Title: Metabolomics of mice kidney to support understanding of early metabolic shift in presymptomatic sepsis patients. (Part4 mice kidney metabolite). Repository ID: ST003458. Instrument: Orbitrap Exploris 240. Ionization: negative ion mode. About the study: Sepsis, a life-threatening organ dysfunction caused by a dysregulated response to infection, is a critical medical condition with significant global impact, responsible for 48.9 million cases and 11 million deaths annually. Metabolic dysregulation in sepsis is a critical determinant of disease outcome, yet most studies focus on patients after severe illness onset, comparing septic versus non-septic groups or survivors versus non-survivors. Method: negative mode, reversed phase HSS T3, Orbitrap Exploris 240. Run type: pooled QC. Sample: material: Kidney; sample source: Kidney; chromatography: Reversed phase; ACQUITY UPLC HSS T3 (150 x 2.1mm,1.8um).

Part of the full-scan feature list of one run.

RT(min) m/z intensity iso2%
7.07 901.416 3.0e5 -
7.07 405.214 1.5e5 -
7.07 463.220 1.1e5 -
7.07 392.183 1.1e5 -
7.07 182.989 7.1e4 -
7.07 285.080 6.5e4 -
7.07 490.267 6.3e4 -
7.08 555.302 1.5e5 -
7.08 287.056 1.2e5 -
7.08 230.986 9.7e4 -
7.08 348.193 9.0e4 -
7.08 255.087 8.7e4 -
7.08 470.298 7.3e4 -
7.10 561.255 3.6e5 -
7.10 144.045 2.9e5 -
7.10 483.238 2.4e5 31
7.10 493.267 2.4e5 -
7.10 510.257 1.7e5 -
7.10 447.261 1.6e5 -
7.10 363.166 1.1e5 -
7.10 836.410 1.0e5 -
7.10 506.245 7.3e4 -
7.11 227.093 3.1e5 -
7.11 261.134 3.0e5 -
7.11 378.203 1.3e5 -
7.11 184.098 8.8e4 -
7.11 777.393 6.6e4 -
7.11 134.895 6.3e4 -
7.12 796.908 1.6e5 -
7.12 656.295 8.1e4 -
7.12 578.280 7.2e4 -
7.12 574.347 6.7e4 -
7.13 619.296 4.2e5 -
7.13 541.282 3.1e5 -
7.13 505.304 2.4e5 -
7.13 568.299 2.4e5 -
7.13 843.902 2.1e5 -
7.13 564.286 1.3e5 -
7.13 556.335 7.6e4 -
7.14 443.288 1.1e5 -
